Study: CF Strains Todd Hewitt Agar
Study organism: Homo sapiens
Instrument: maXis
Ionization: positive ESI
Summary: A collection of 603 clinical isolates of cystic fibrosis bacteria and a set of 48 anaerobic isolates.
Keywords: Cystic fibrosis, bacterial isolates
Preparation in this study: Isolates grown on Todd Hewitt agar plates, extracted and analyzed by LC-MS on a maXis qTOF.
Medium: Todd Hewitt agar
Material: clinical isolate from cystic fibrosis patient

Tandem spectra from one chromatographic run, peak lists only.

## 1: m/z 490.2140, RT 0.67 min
pic 84.0824 intensité 14
pic 110.0709 intensité 15
pic 166.0841 intensité 13
pic 185.0905 intensité 13
pic 189.0856 intensité 31
pic 203.1013 intensité 100
pic 217.0802 intensité 43
pic 217.1149 intensité 13
pic 274.1409 intensité 20
pic 288.1180 intensité 14

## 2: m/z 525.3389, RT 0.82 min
pic 110.0708 intensité 16
pic 129.1025 intensité 21
pic 166.0854 intensité 21
pic 226.1562 intensité 19
pic 227.1124 intensité 25
pic 244.1644 intensité 61
pic 254.1574 intensité 19
pic 341.2164 intensité 100
pic 342.2199 intensité 20
pic 525.3382 intensité 27

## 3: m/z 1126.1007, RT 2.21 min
pic 146.0546 intensité 15
pic 188.0705 intensité 87
pic 205.0977 intensité 100
pic 206.1000 intensité 32
pic 227.0799 intensité 13
pic 379.1887 intensité 10
pic 439.2060 intensité 9
pic 621.7421 intensité 10
pic 922.0096 intensité 17
pic 922.1677 intensité 10

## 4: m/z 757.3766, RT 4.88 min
pic 183.1463 intensité 18
pic 227.1026 intensité 33
pic 229.1565 intensité 18
pic 245.1148 intensité 19
pic 267.1343 intensité 30
pic 301.1370 intensité 18
pic 326.1725 intensité 31
pic 344.1822 intensité 100
pic 345.1781 intensité 39
pic 427.2679 intensité 21

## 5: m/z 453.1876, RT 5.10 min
pic 110.0708 intensité 21
pic 123.0900 intensité 10
pic 126.0252 intensité 9
pic 169.0958 intensité 9
pic 192.0301 intensité 9
pic 202.1064 intensité 9
pic 215.8642 intensité 25
pic 229.9816 intensité 9
pic 374.2686 intensité 9
pic 453.1859 intensité 100

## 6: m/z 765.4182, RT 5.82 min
pic 148.0645 intensité 13
pic 151.0097 intensité 11
pic 312.1561 intensité 12
pic 335.2207 intensité 50
pic 337.2587 intensité 12
pic 452.1906 intensité 12
pic 453.1896 intensité 100
pic 454.1911 intensité 43
pic 581.1747 intensité 23
pic 636.3504 intensité 12

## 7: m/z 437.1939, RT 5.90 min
pic 84.0799 intensité 10
pic 105.0652 intensité 10
pic 110.0709 intensité 15
pic 112.0906 intensité 11
pic 121.0300 intensité 12
pic 144.0679 intensité 10
pic 192.9542 intensité 11
pic 252.8979 intensité 11
pic 417.2687 intensité 10
pic 437.1913 intensité 100

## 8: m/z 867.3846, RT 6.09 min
pic 437.1919 intensité 19
pic 438.1945 intensité 7
pic 453.1673 intensité 100
pic 453.2534 intensité 3
pic 454.1721 intensité 26
pic 455.1692 intensité 8

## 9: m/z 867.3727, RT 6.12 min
pic 437.1928 intensité 12
pic 438.1945 intensité 4
pic 453.1674 intensité 100
pic 454.1690 intensité 26
pic 454.2651 intensité 2
pic 455.1678 intensité 12

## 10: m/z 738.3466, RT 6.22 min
pic 152.0482 intensité 6
pic 176.0394 intensité 5
pic 258.1379 intensité 5
pic 330.0399 intensité 6
pic 437.1918 intensité 100
pic 437.2611 intensité 10
pic 438.1958 intensité 43
pic 440.2021 intensité 5
pic 460.0787 intensité 5
pic 579.0831 intensité 5

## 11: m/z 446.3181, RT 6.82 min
pic 108.0944 intensité 50
pic 176.0843 intensité 50
pic 237.1148 intensité 57
pic 245.1311 intensité 62
pic 252.9960 intensité 50
pic 261.0108 intensité 57
pic 348.0029 intensité 50
pic 405.1875 intensité 51
pic 443.9177 intensité 49
pic 446.3172 intensité 100

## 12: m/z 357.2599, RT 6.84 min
pic 84.0798 intensité 11
pic 100.0626 intensité 11
pic 105.0081 intensité 11
pic 135.1167 intensité 11
pic 202.1091 intensité 12
pic 247.0517 intensité 10
pic 292.3072 intensité 13
pic 311.3026 intensité 10
pic 324.3151 intensité 10
pic 357.2596 intensité 100

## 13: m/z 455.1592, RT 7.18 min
pic 89.0604 intensité 19
pic 123.0462 intensité 21
pic 129.0562 intensité 18
pic 130.9986 intensité 19
pic 142.1264 intensité 18
pic 166.9780 intensité 18
pic 263.1334 intensité 18
pic 319.2878 intensité 21
pic 420.1834 intensité 18
pic 455.1603 intensité 100

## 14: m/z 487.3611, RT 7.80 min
pic 48.0338 intensité 12
pic 162.0468 intensité 8
pic 176.0635 intensité 11
pic 242.1400 intensité 10
pic 291.0923 intensité 9
pic 303.2711 intensité 10
pic 317.1988 intensité 10
pic 325.2544 intensité 9
pic 374.1115 intensité 11
pic 487.3594 intensité 100

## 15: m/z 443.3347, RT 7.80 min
pic 174.1613 intensité 11
pic 182.0726 intensité 11
pic 193.7781 intensité 12
pic 195.1309 intensité 13
pic 235.1690 intensité 13
pic 274.8355 intensité 12
pic 380.1803 intensité 13
pic 399.2276 intensité 12
pic 441.2331 intensité 16
pic 443.3282 intensité 100

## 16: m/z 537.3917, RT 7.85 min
pic 81.0692 intensité 30
pic 85.1037 intensité 15
pic 102.0932 intensité 20
pic 282.1901 intensité 15
pic 283.2599 intensité 80
pic 283.3186 intensité 16
pic 340.3215 intensité 100
pic 340.3695 intensité 23
pic 341.3289 intensité 17
pic 537.3955 intensité 29

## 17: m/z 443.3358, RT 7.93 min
pic 46.8999 intensité 13
pic 118.0636 intensité 13
pic 176.0610 intensité 14
pic 242.9733 intensité 14
pic 269.0762 intensité 14
pic 279.9713 intensité 13
pic 283.3008 intensité 16
pic 295.2283 intensité 14
pic 338.1837 intensité 13
pic 443.3344 intensité 100

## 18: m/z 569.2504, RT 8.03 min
pic 151.1473 intensité 11
pic 241.0735 intensité 12
pic 254.9154 intensité 12
pic 270.1654 intensité 11
pic 350.8302 intensité 13
pic 390.3124 intensité 14
pic 399.1153 intensité 11
pic 475.1402 intensité 12
pic 528.2642 intensité 12
pic 569.2522 intensité 100

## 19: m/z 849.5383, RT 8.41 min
pic 351.2472 intensité 14
pic 353.2654 intensité 28
pic 379.2869 intensité 15
pic 415.2198 intensité 14
pic 440.9898 intensité 14
pic 497.2612 intensité 15
pic 515.2592 intensité 14
pic 519.2590 intensité 100
pic 520.2675 intensité 66
pic 521.2743 intensité 16

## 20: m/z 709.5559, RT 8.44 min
pic 112.8897 intensité 14
pic 147.0767 intensité 13
pic 313.0521 intensité 14
pic 353.2646 intensité 83
pic 354.2709 intensité 18
pic 354.3170 intensité 13
pic 378.3302 intensité 19
pic 379.2796 intensité 100
pic 380.2883 intensité 50
pic 381.2899 intensité 22

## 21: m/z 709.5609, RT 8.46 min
pic 152.0116 intensité 11
pic 214.0780 intensité 13
pic 236.9437 intensité 11
pic 353.2649 intensité 100
pic 354.2690 intensité 24
pic 378.3317 intensité 14
pic 379.2820 intensité 41
pic 380.2842 intensité 20
pic 388.1524 intensité 12
pic 672.9946 intensité 11

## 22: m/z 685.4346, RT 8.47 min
pic 110.9549 intensité 6
pic 135.0015 intensité 6
pic 242.2788 intensité 9
pic 243.1371 intensité 6
pic 301.2147 intensité 6
pic 325.2714 intensité 11
pic 353.2643 intensité 100
pic 354.2712 intensité 27
pic 374.9501 intensité 6
pic 685.4327 intensité 67

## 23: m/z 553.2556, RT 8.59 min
pic 95.0834 intensité 11
pic 119.0871 intensité 12
pic 198.1105 intensité 11
pic 251.7863 intensité 12
pic 340.3196 intensité 15
pic 408.4511 intensité 12
pic 420.1793 intensité 16
pic 511.2832 intensité 12
pic 550.6212 intensité 17
pic 553.2558 intensité 100

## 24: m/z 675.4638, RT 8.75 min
pic 226.9109 intensité 10
pic 284.2633 intensité 10
pic 296.9034 intensité 8
pic 298.0866 intensité 9
pic 350.2119 intensité 22
pic 609.1461 intensité 10
pic 615.4522 intensité 9
pic 673.4012 intensité 9
pic 673.4575 intensité 12
pic 675.4659 intensité 100

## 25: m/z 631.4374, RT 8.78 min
pic 207.9958 intensité 13
pic 283.2650 intensité 17
pic 284.2743 intensité 12
pic 333.2725 intensité 9
pic 422.3762 intensité 9
pic 493.3772 intensité 11
pic 552.0195 intensité 10
pic 611.3116 intensité 9
pic 624.3115 intensité 10
pic 631.4372 intensité 100

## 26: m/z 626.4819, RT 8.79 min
pic 133.0841 intensité 18
pic 191.1167 intensité 15
pic 226.0854 intensité 13
pic 283.2620 intensité 100
pic 283.2966 intensité 15
pic 284.2640 intensité 35
pic 285.2651 intensité 15
pic 353.2735 intensité 14
pic 367.3280 intensité 14
pic 471.2486 intensité 15

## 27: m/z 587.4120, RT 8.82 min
pic 109.1010 intensité 5
pic 135.0059 intensité 5
pic 161.0914 intensité 5
pic 311.2010 intensité 5
pic 322.9062 intensité 5
pic 463.6668 intensité 5
pic 577.0511 intensité 5
pic 584.8804 intensité 6
pic 585.3921 intensité 6
pic 587.4116 intensité 100

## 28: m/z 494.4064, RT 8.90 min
pic 97.0983 intensité 11
pic 112.0991 intensité 11
pic 123.0373 intensité 11
pic 181.1186 intensité 12
pic 210.0482 intensité 11
pic 220.7933 intensité 12
pic 283.2628 intensité 100
pic 284.2638 intensité 14
pic 337.0360 intensité 11
pic 402.2998 intensité 11

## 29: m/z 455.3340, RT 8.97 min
pic 95.0815 intensité 13
pic 101.0596 intensité 12
pic 115.0864 intensité 13
pic 215.0387 intensité 13
pic 236.9447 intensité 12
pic 257.9783 intensité 11
pic 288.6959 intensité 11
pic 316.1728 intensité 12
pic 327.2076 intensité 12
pic 455.3338 intensité 100

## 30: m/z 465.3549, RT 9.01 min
pic 240.0131 intensité 4
pic 250.2901 intensité 5
pic 293.2088 intensité 4
pic 353.2277 intensité 14
pic 357.1363 intensité 5
pic 418.0527 intensité 4
pic 426.9644 intensité 4
pic 459.7415 intensité 4
pic 462.4308 intensité 4
pic 465.3539 intensité 100

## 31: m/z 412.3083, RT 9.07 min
pic 121.1087 intensité 11
pic 123.1142 intensité 12
pic 144.0785 intensité 12
pic 199.1303 intensité 12
pic 247.2488 intensité 11
pic 340.3246 intensité 15
pic 360.2990 intensité 11
pic 374.3418 intensité 12
pic 395.3678 intensité 12
pic 412.3089 intensité 100

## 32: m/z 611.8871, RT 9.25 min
pic 87.0443 intensité 63
pic 200.1203 intensité 27
pic 203.0883 intensité 36
pic 221.1270 intensité 27
pic 226.1092 intensité 29
pic 309.2719 intensité 30
pic 311.0189 intensité 29
pic 486.7895 intensité 42
pic 608.9086 intensité 29
pic 611.8887 intensité 100

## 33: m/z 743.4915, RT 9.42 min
pic 164.0089 intensité 13
pic 184.0763 intensité 20
pic 194.9988 intensité 30
pic 311.2917 intensité 14
pic 325.2729 intensité 100
pic 338.2689 intensité 18
pic 477.9925 intensité 14
pic 531.8031 intensité 13
pic 726.5707 intensité 14
pic 743.4990 intensité 30

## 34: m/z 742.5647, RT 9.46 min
pic 194.9994 intensité 27
pic 311.2928 intensité 100
pic 312.2918 intensité 47
pic 325.2704 intensité 39
pic 326.2754 intensité 20
pic 380.2423 intensité 15
pic 585.5212 intensité 13
pic 685.4330 intensité 15
pic 685.4477 intensité 31
pic 742.5602 intensité 15

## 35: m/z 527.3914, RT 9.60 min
pic 176.0659 intensité 4
pic 184.8880 intensité 7
pic 216.1392 intensité 5
pic 283.2668 intensité 4
pic 300.7939 intensité 4
pic 342.6871 intensité 5
pic 395.3445 intensité 4
pic 399.7878 intensité 5
pic 521.0571 intensité 4
pic 527.3923 intensité 100

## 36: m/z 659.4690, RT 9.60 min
pic 106.1172 intensité 12
pic 135.0777 intensité 14
pic 217.1281 intensité 13
pic 439.2054 intensité 37
pic 495.2650 intensité 79
pic 496.2732 intensité 14
pic 551.3286 intensité 100
pic 577.3864 intensité 13
pic 607.3949 intensité 32
pic 659.4650 intensité 53

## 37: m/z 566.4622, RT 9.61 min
pic 95.0893 intensité 11
pic 281.2395 intensité 10
pic 285.2933 intensité 16
pic 310.3219 intensité 10
pic 311.2260 intensité 10
pic 311.2927 intensité 100
pic 312.2963 intensité 26
pic 368.3586 intensité 11
pic 495.3138 intensité 11
pic 563.3810 intensité 12

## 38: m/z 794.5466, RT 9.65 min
pic 86.0943 intensité 13
pic 132.1018 intensité 31
pic 495.2644 intensité 16
pic 551.3257 intensité 48
pic 552.3295 intensité 31
pic 607.3874 intensité 65
pic 608.3952 intensité 24
pic 663.4518 intensité 100
pic 664.4518 intensité 45
pic 665.4373 intensité 14

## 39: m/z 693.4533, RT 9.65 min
pic 175.1306 intensité 18
pic 177.1198 intensité 12
pic 195.1058 intensité 12
pic 311.2903 intensité 16
pic 363.1689 intensité 20
pic 505.3483 intensité 17
pic 506.3461 intensité 23
pic 519.3566 intensité 13
pic 691.4593 intensité 12
pic 693.4528 intensité 100

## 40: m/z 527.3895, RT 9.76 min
pic 124.1243 intensité 13
pic 154.0869 intensité 13
pic 211.0441 intensité 31
pic 305.0921 intensité 27
pic 361.1535 intensité 21
pic 362.1576 intensité 28
pic 417.2169 intensité 39
pic 418.2256 intensité 16
pic 524.6744 intensité 14
pic 527.3896 intensité 100

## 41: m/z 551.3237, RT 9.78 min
pic 184.8871 intensité 9
pic 237.1054 intensité 6
pic 358.2227 intensité 7
pic 377.2165 intensité 11
pic 411.2722 intensité 6
pic 413.3348 intensité 7
pic 492.0535 intensité 6
pic 536.3088 intensité 6
pic 549.2673 intensité 6
pic 551.3257 intensité 100

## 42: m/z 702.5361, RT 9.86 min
pic 251.2357 intensité 21
pic 325.2724 intensité 100
pic 326.2793 intensité 20
pic 396.7249 intensité 18
pic 467.4032 intensité 19
pic 559.5048 intensité 19
pic 698.4414 intensité 37
pic 698.9459 intensité 19
pic 699.4633 intensité 45
pic 699.9554 intensité 20

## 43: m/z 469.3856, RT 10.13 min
pic 86.0951 intensité 13
pic 181.1292 intensité 11
pic 194.0271 intensité 14
pic 240.2226 intensité 13
pic 297.2735 intensité 15
pic 356.8058 intensité 12
pic 415.3015 intensité 11
pic 466.3506 intensité 18
pic 467.4503 intensité 11
pic 469.3854 intensité 100

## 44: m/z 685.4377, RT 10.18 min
pic 87.0452 intensité 19
pic 117.0996 intensité 15
pic 133.0818 intensité 12
pic 262.1680 intensité 21
pic 272.7760 intensité 12
pic 342.7676 intensité 14
pic 363.1989 intensité 13
pic 397.9173 intensité 13
pic 405.2752 intensité 16
pic 685.4349 intensité 100

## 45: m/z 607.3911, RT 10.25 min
pic 138.0699 intensité 15
pic 316.3603 intensité 15
pic 439.2072 intensité 38
pic 495.2679 intensité 100
pic 496.2730 intensité 46
pic 497.2769 intensité 24
pic 551.3295 intensité 33
pic 552.3289 intensité 28
pic 553.3456 intensité 20
pic 607.3831 intensité 27

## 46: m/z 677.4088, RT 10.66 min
pic 90.9766 intensité 21
pic 184.0713 intensité 24
pic 265.2543 intensité 19
pic 284.8345 intensité 18
pic 325.2699 intensité 23
pic 505.3359 intensité 18
pic 673.3804 intensité 19
pic 674.4074 intensité 19
pic 675.4281 intensité 100
pic 677.4055 intensité 99

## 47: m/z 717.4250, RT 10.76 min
pic 228.1484 intensité 16
pic 497.2859 intensité 18
pic 514.2482 intensité 21
pic 535.2982 intensité 21
pic 669.4044 intensité 76
pic 670.4069 intensité 68
pic 671.4081 intensité 19
pic 702.4031 intensité 100
pic 703.4006 intensité 36
pic 717.4285 intensité 72

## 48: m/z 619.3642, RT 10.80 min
pic 165.9239 intensité 16
pic 175.0309 intensité 16
pic 176.0626 intensité 21
pic 266.9930 intensité 14
pic 296.9075 intensité 21
pic 573.3813 intensité 16
pic 615.5792 intensité 14
pic 616.5781 intensité 27
pic 617.4744 intensité 17
pic 619.3667 intensité 100

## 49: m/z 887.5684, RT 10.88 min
pic 171.1001 intensité 14
pic 201.1440 intensité 13
pic 235.1566 intensité 17
pic 250.8787 intensité 12
pic 289.3412 intensité 14
pic 428.8810 intensité 12
pic 491.0093 intensité 13
pic 748.5043 intensité 14
pic 883.7714 intensité 14
pic 887.5681 intensité 100

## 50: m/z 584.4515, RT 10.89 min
pic 111.1455 intensité 63
pic 118.0841 intensité 92
pic 156.1370 intensité 59
pic 233.1915 intensité 60
pic 255.2150 intensité 61
pic 282.2814 intensité 100
pic 379.8584 intensité 60
pic 438.2813 intensité 59
pic 503.3493 intensité 73
pic 582.3619 intensité 94

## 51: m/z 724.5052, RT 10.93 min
pic 549.3138 intensité 21
pic 553.3862 intensité 34
pic 605.3764 intensité 59
pic 606.3734 intensité 20
pic 623.3849 intensité 50
pic 661.4362 intensité 100
pic 662.4379 intensité 34
pic 679.4463 intensité 88
pic 680.4488 intensité 56
pic 686.4338 intensité 21

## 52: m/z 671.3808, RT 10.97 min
pic 123.1166 intensité 5
pic 140.0695 intensité 5
pic 176.0638 intensité 11
pic 216.9201 intensité 5
pic 313.1935 intensité 7
pic 627.1664 intensité 5
pic 646.9300 intensité 5
pic 669.4263 intensité 10
pic 669.4744 intensité 6
pic 671.3849 intensité 100

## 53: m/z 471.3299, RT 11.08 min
pic 128.9503 intensité 21
pic 135.0008 intensité 24
pic 137.1328 intensité 15
pic 176.0663 intensité 15
pic 218.0787 intensité 19
pic 269.0632 intensité 15
pic 405.2166 intensité 15
pic 469.3318 intensité 20
pic 469.3929 intensité 23
pic 471.3294 intensité 100

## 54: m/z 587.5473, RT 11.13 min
pic 119.9979 intensité 7
pic 121.0635 intensité 6
pic 176.0633 intensité 10
pic 216.1595 intensité 6
pic 226.9501 intensité 13
pic 255.0840 intensité 7
pic 496.8235 intensité 8
pic 544.4100 intensité 6
pic 585.4366 intensité 6
pic 587.5475 intensité 100

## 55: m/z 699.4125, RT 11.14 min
pic 87.0449 intensité 19
pic 124.1112 intensité 12
pic 126.0544 intensité 12
pic 200.1211 intensité 13
pic 226.9488 intensité 17
pic 230.8539 intensité 11
pic 326.2758 intensité 11
pic 516.4026 intensité 12
pic 597.2534 intensité 13
pic 699.4123 intensité 100

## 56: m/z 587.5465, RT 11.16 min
pic 148.0325 intensité 6
pic 158.9621 intensité 5
pic 190.0432 intensité 6
pic 193.0973 intensité 5
pic 242.2846 intensité 5
pic 306.2580 intensité 5
pic 312.8649 intensité 5
pic 318.9384 intensité 6
pic 346.9238 intensité 5
pic 587.5487 intensité 100

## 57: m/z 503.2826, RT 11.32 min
pic 135.0011 intensité 18
pic 136.0054 intensité 15
pic 158.0252 intensité 13
pic 228.2300 intensité 13
pic 252.8815 intensité 25
pic 277.2491 intensité 13
pic 399.2372 intensité 21
pic 437.1989 intensité 15
pic 501.3775 intensité 34
pic 503.2762 intensité 100

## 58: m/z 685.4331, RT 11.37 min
pic 134.9997 intensité 28
pic 186.1285 intensité 24
pic 226.9511 intensité 19
pic 348.9373 intensité 21
pic 355.0741 intensité 24
pic 359.0212 intensité 32
pic 360.0229 intensité 26
pic 373.1115 intensité 21
pic 430.0889 intensité 30
pic 685.4325 intensité 100

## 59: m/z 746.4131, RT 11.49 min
pic 111.0742 intensité 16
pic 226.9517 intensité 16
pic 254.1702 intensité 15
pic 255.1600 intensité 19
pic 702.3978 intensité 100
pic 703.4068 intensité 33
pic 709.3860 intensité 25
pic 743.4433 intensité 27
pic 744.4406 intensité 22
pic 746.4223 intensité 29

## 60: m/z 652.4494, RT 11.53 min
pic 86.0978 intensité 18
pic 226.9499 intensité 23
pic 312.0399 intensité 19
pic 440.2148 intensité 22
pic 495.2668 intensité 100
pic 496.2724 intensité 44
pic 497.2738 intensité 19
pic 551.3257 intensité 79
pic 552.3268 intensité 37
pic 607.3934 intensité 56

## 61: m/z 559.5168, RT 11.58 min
pic 132.9949 intensité 9
pic 135.0053 intensité 15
pic 225.8792 intensité 9
pic 275.0003 intensité 9
pic 283.2801 intensité 9
pic 391.2277 intensité 9
pic 433.2272 intensité 10
pic 515.3232 intensité 13
pic 516.3158 intensité 9
pic 559.5202 intensité 100

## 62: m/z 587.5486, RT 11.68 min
pic 158.9617 intensité 16
pic 159.9683 intensité 10
pic 176.0667 intensité 15
pic 216.9208 intensité 14
pic 226.9485 intensité 10
pic 247.0241 intensité 12
pic 268.9588 intensité 9
pic 268.9974 intensité 11
pic 585.5310 intensité 10
pic 587.5472 intensité 100

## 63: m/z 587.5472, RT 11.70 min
pic 135.0004 intensité 13
pic 158.9614 intensité 6
pic 162.0032 intensité 7
pic 258.9746 intensité 7
pic 346.2610 intensité 8
pic 383.1927 intensité 6
pic 384.8327 intensité 6
pic 417.9785 intensité 7
pic 520.2569 intensité 6
pic 587.5471 intensité 100

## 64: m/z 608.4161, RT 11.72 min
pic 87.0398 intensité 14
pic 161.0126 intensité 13
pic 309.3160 intensité 15
pic 310.3061 intensité 21
pic 316.0334 intensité 15
pic 342.3174 intensité 13
pic 368.9139 intensité 14
pic 399.0547 intensité 15
pic 605.4736 intensité 30
pic 608.4136 intensité 100

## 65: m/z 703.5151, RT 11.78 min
pic 176.0656 intensité 16
pic 207.1423 intensité 17
pic 226.9462 intensité 16
pic 474.3125 intensité 60
pic 475.3143 intensité 18
pic 530.3756 intensité 100
pic 530.4228 intensité 34
pic 531.3794 intensité 31
pic 586.4359 intensité 76
pic 587.4377 intensité 54

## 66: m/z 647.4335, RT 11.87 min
pic 87.0478 intensité 11
pic 144.0740 intensité 12
pic 331.2296 intensité 14
pic 536.3248 intensité 11
pic 608.4185 intensité 100
pic 609.4257 intensité 33
pic 609.4907 intensité 12
pic 609.8835 intensité 11
pic 610.4312 intensité 15
pic 647.4324 intensité 14

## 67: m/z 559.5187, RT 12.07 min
pic 90.9769 intensité 10
pic 112.0762 intensité 10
pic 135.0056 intensité 16
pic 158.9596 intensité 9
pic 206.1174 intensité 11
pic 226.9470 intensité 15
pic 263.1420 intensité 11
pic 270.9710 intensité 10
pic 515.3160 intensité 13
pic 559.5192 intensité 100

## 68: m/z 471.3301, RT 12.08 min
pic 162.0472 intensité 12
pic 189.0181 intensité 12
pic 208.2032 intensité 15
pic 251.0528 intensité 13
pic 255.2404 intensité 12
pic 287.1484 intensité 13
pic 287.1736 intensité 12
pic 350.1024 intensité 12
pic 426.3379 intensité 12
pic 471.3304 intensité 100

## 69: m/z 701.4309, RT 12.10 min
pic 158.9670 intensité 22
pic 162.0496 intensité 15
pic 226.9536 intensité 16
pic 324.9001 intensité 12
pic 362.9342 intensité 12
pic 499.3134 intensité 12
pic 698.9471 intensité 20
pic 699.1590 intensité 12
pic 699.4455 intensité 12
pic 701.4326 intensité 100

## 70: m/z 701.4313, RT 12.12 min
pic 101.0978 intensité 7
pic 117.0936 intensité 8
pic 162.0534 intensité 8
pic 200.1234 intensité 7
pic 226.9535 intensité 11
pic 361.1950 intensité 7
pic 430.9156 intensité 10
pic 652.6117 intensité 8
pic 698.9524 intensité 14
pic 701.4334 intensité 100

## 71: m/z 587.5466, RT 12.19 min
pic 135.0059 intensité 12
pic 176.0260 intensité 12
pic 176.0893 intensité 12
pic 237.1696 intensité 11
pic 270.9796 intensité 11
pic 314.8658 intensité 12
pic 400.7934 intensité 12
pic 457.8720 intensité 11
pic 473.3956 intensité 13
pic 587.5449 intensité 100

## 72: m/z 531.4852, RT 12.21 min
pic 97.0631 intensité 9
pic 135.0036 intensité 18
pic 137.0045 intensité 9
pic 176.0630 intensité 13
pic 204.9171 intensité 9
pic 347.1323 intensité 9
pic 357.1669 intensité 11
pic 475.4057 intensité 10
pic 529.3427 intensité 10
pic 531.4855 intensité 100

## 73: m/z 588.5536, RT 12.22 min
pic 172.2020 intensité 27
pic 176.0656 intensité 36
pic 216.9230 intensité 39
pic 218.9128 intensité 31
pic 220.9263 intensité 54
pic 226.9498 intensité 38
pic 281.0663 intensité 28
pic 314.8771 intensité 38
pic 524.3160 intensité 32
pic 588.5479 intensité 100

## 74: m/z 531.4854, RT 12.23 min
pic 61.9529 intensité 9
pic 90.9779 intensité 15
pic 123.9363 intensité 10
pic 135.0084 intensité 9
pic 140.0789 intensité 8
pic 158.9689 intensité 21
pic 162.0504 intensité 9
pic 176.0658 intensité 20
pic 205.1105 intensité 9
pic 531.4874 intensité 100

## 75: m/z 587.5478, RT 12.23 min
pic 134.0193 intensité 9
pic 176.0675 intensité 11
pic 216.9201 intensité 15
pic 259.1290 intensité 11
pic 268.9549 intensité 10
pic 314.1083 intensité 11
pic 324.8941 intensité 10
pic 422.2336 intensité 9
pic 585.5352 intensité 21
pic 587.5471 intensité 100

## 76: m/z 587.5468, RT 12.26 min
pic 80.9465 intensité 11
pic 157.0000 intensité 12
pic 162.0516 intensité 10
pic 192.2119 intensité 12
pic 226.9505 intensité 14
pic 233.9781 intensité 10
pic 244.8694 intensité 10
pic 352.9783 intensité 9
pic 585.5295 intensité 10
pic 587.5463 intensité 100

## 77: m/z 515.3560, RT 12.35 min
pic 76.9943 intensité 12
pic 135.0004 intensité 15
pic 176.0681 intensité 21
pic 230.1217 intensité 12
pic 256.2613 intensité 18
pic 285.2725 intensité 12
pic 339.2749 intensité 11
pic 512.4986 intensité 16
pic 513.5170 intensité 14
pic 515.3582 intensité 100

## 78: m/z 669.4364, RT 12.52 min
pic 162.0477 intensité 14
pic 226.9512 intensité 29
pic 311.0139 intensité 16
pic 356.8507 intensité 14
pic 363.9152 intensité 13
pic 369.8819 intensité 16
pic 457.2725 intensité 14
pic 463.1961 intensité 16
pic 646.9252 intensité 17
pic 669.4391 intensité 100

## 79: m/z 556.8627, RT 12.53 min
pic 87.0420 intensité 70
pic 158.9575 intensité 84
pic 162.0525 intensité 73
pic 203.1024 intensité 73
pic 215.1084 intensité 73
pic 216.9186 intensité 100
pic 218.9195 intensité 89
pic 284.1737 intensité 73
pic 522.1868 intensité 80
pic 554.7176 intensité 80

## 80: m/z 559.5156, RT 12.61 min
pic 90.9783 intensité 7
pic 158.9626 intensité 7
pic 162.0464 intensité 7
pic 163.9142 intensité 7
pic 226.9440 intensité 8
pic 357.0794 intensité 6
pic 371.9834 intensité 7
pic 399.2503 intensité 6
pic 515.3186 intensité 9
pic 559.5172 intensité 100

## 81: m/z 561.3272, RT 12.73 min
pic 185.0681 intensité 10
pic 252.9877 intensité 10
pic 255.1677 intensité 10
pic 271.8721 intensité 10
pic 497.0030 intensité 10
pic 515.3162 intensité 11
pic 517.5892 intensité 12
pic 559.3798 intensité 100
pic 559.5269 intensité 32
pic 561.3282 intensité 50

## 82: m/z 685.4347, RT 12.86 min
pic 86.0970 intensité 9
pic 157.1249 intensité 8
pic 183.2088 intensité 8
pic 313.1932 intensité 8
pic 385.2321 intensité 9
pic 447.7756 intensité 9
pic 461.4061 intensité 8
pic 537.3950 intensité 19
pic 683.4158 intensité 10
pic 685.4341 intensité 100

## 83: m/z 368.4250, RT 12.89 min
pic 95.0856 intensité 12
pic 162.0497 intensité 10
pic 164.9143 intensité 10
pic 189.0782 intensité 14
pic 309.1402 intensité 11
pic 318.0995 intensité 8
pic 324.3251 intensité 73
pic 325.3388 intensité 9
pic 328.3817 intensité 10
pic 368.4281 intensité 100

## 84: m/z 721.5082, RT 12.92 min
pic 243.9544 intensité 7
pic 537.4030 intensité 8
pic 551.3240 intensité 8
pic 552.3595 intensité 7
pic 607.3956 intensité 8
pic 608.3995 intensité 8
pic 663.4470 intensité 11
pic 685.1332 intensité 7
pic 685.4358 intensité 100
pic 686.4387 intensité 14

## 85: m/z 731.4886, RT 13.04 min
pic 99.0808 intensité 3
pic 448.1746 intensité 2
pic 672.6323 intensité 3
pic 685.4345 intensité 13
pic 686.4373 intensité 85
pic 687.4413 intensité 100
pic 687.5803 intensité 3
pic 688.4418 intensité 23
pic 689.4490 intensité 5
pic 690.1400 intensité 2
